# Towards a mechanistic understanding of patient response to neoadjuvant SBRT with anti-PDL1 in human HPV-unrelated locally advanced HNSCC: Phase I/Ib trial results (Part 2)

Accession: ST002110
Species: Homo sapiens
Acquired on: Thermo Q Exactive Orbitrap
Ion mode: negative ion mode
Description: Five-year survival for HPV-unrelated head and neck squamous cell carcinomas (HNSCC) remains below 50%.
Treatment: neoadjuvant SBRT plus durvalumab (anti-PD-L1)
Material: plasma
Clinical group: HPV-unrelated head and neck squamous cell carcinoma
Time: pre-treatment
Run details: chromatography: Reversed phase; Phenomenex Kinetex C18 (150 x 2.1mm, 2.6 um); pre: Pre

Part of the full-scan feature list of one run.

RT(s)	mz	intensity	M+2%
34	346.006	1.0e5	-
34	193.014	5.6e4	-
34	224.072	1.5e5	-
34	375.036	1.1e5	-
34	625.114	9.9e4	-
34	449.152	8.3e4	-
34	129.066	6.6e4	-
34	263.009	6.1e4	-
34	87.030	5.9e4	-
35	970.130	1.6e5	-
35	96.008	1.4e5	-
35	335.072	1.3e5	-
35	290.668	1.2e5	-
35	897.232	1.2e5	-
35	311.020	1.0e5	-
35	345.025	9.1e4	-
35	214.003	8.7e4	-
35	503.536	8.7e4	-
35	65.997	8.6e4	-
35	120.019	8.6e4	-
35	88.036	8.2e4	-
35	619.104	7.3e4	-
35	115.013	6.9e4	-
35	216.019	6.2e4	-
35	107.011	5.7e4	-
35	141.066	5.0e4	-
35	171.076	1.6e5	-
35	290.673	1.5e5	-
35	202.003	1.3e5	-
35	477.075	7.1e4	-
35	231.061	6.8e4	-
35	101.548	6.8e4	-
35	140.001	5.6e4	-
35	72.896	4.6e4	-
35	217.015	1.6e5	-
35	240.990	1.4e5	-
35	77.296	1.2e5	-
35	291.498	1.2e5	-
35	183.991	1.2e5	-
35	288.026	1.2e5	-
35	97.958	1.1e5	-
35	144.085	1.1e5	-
35	321.042	1.1e5	-
35	185.971	9.9e4	-
35	160.024	9.3e4	-
35	226.975	8.3e4	-
35	171.019	8.2e4	-
35	171.000	8.0e4	-
35	255.047	7.1e4	-
35	290.100	7.1e4	-
35	239.034	6.5e4	-
35	172.024	5.9e4	-
35	240.829	4.5e4	-
36	169.976	1.6e5	-
36	256.014	1.6e5	-
36	274.076	1.5e5	-
36	189.087	1.5e5	-
36	271.025	1.4e5	-
36	337.020	1.3e5	-
36	283.043	1.3e5	-
36	197.000	1.3e5	-
36	172.008	1.1e5	-
36	177.992	1.0e5	-
36	130.050	1.0e5	-
36	88.003	8.3e4	-
36	211.987	8.3e4	-
36	244.001	7.8e4	-
36	229.046	7.4e4	-
36	97.966	6.5e4	-
36	227.982	5.6e4	-
36	299.019	1.5e5	-
36	496.045	1.1e5	-
36	659.568	9.6e4	-
36	194.927	9.6e4	-
36	160.976	8.5e4	-
36	412.982	7.0e4	-
36	354.012	4.6e4	-
36	188.971	1.4e5	-
36	563.115	1.4e5	-
36	361.020	1.3e5	-
36	340.014	1.1e5	-
36	174.955	1.1e5	-
36	125.985	7.9e4	-
36	158.977	7.1e4	-
36	130.031	6.5e4	-
37	462.068	1.3e5	-
37	187.009	1.1e5	-
37	402.953	1.7e5	-
37	135.893	1.6e5	-
37	115.002	9.1e4	-
38	162.838	1.7e5	-
38	160.841	1.5e5	-
38	217.082	1.3e5	-
38	107.024	1.2e5	-
38	381.968	1.2e5	-
38	426.022	1.1e5	-
38	308.098	1.1e5	-
38	114.018	1.0e5	-
38	185.056	9.9e4	-
38	152.045	9.3e4	-
38	102.018	8.5e4	-
38	140.045	8.3e4	-
38	200.836	7.9e4	-
38	112.039	6.4e4	-
38	260.999	1.6e5	-
38	166.834	1.3e5	-
38	125.034	1.2e5	-
38	84.008	1.6e5	-
38	250.860	1.1e5	-
39	378.893	1.7e5	-
39	258.892	8.6e4	-
39	172.940	1.5e5	-
39	292.987	1.3e5	-
39	364.961	1.1e5	-
39	240.928	1.1e5	-
39	271.007	9.6e4	-
39	350.946	9.4e4	-
40	389.005	1.6e5	-
40	136.050	1.6e5	-
40	350.963	1.5e5	-
40	484.941	1.4e5	-
40	388.922	1.4e5	-
40	446.943	1.3e5	-
40	322.932	1.3e5	-
40	183.015	1.3e5	-
40	432.927	1.3e5	-
40	336.947	1.3e5	-
40	142.011	1.3e5	-
40	498.956	1.3e5	-
40	470.925	1.2e5	-
40	306.018	1.2e5	-
40	336.909	1.1e5	-
40	200.972	1.1e5	-
40	514.930	1.1e5	-
40	281.036	9.7e4	-
40	271.092	9.6e4	-
40	120.926	9.0e4	-
40	309.068	8.6e4	-
40	254.905	7.8e4	-
40	137.034	7.5e4	-
40	374.989	6.7e4	-
40	172.022	1.6e5	-
40	261.059	1.5e5	-
40	153.016	1.5e5	-
40	222.049	1.4e5	-
40	83.012	1.4e5	-
40	403.000	1.4e5	-
40	469.029	1.4e5	-
40	403.083	1.3e5	-
40	247.043	1.2e5	-
40	253.809	1.1e5	-
40	295.052	1.0e5	-
40	418.912	1.0e5	-
40	238.030	1.0e5	-
40	254.926	1.0e5	-
40	605.004	9.9e4	-
40	620.978	9.6e4	-
40	268.942	9.3e4	-
40	404.896	8.0e4	-
40	500.915	7.5e4	-
40	292.003	5.9e4	-
40	120.011	1.6e5	-
40	69.008	1.6e5	-
40	345.002	7.6e4	-
41	197.067	1.6e5	-
41	200.032	1.5e5	-
41	262.070	1.5e5	-
41	294.093	1.4e5	-
41	147.065	1.4e5	-
41	277.995	1.3e5	-
41	484.040	1.3e5	-
41	168.029	1.2e5	-
41	187.097	1.2e5	-
41	172.997	1.0e5	-
41	432.027	9.4e4	-
41	128.071	9.4e4	-
41	498.056	9.4e4	-
41	418.011	9.3e4	-
41	157.086	9.1e4	-
41	388.020	8.0e4	-
41	168.077	6.1e4	-
41	470.023	5.9e4	-
41	500.014	5.5e4	-
41	470.987	1.7e5	-
41	606.963	1.6e5	-
41	590.988	1.5e5	-
41	364.039	1.0e5	-
41	658.976	8.8e4	-
41	512.071	8.7e4	-
41	472.945	8.6e4	-
41	554.948	7.3e4	-
41	404.958	7.3e4	-
41	442.002	7.0e4	-
41	690.924	6.4e4	-
41	144.972	6.1e4	-
41	619.019	5.1e4	-
41	486.961	4.9e4	-
41	147.044	4.8e4	-
41	636.952	4.2e4	-
42	556.907	2.4e4	-
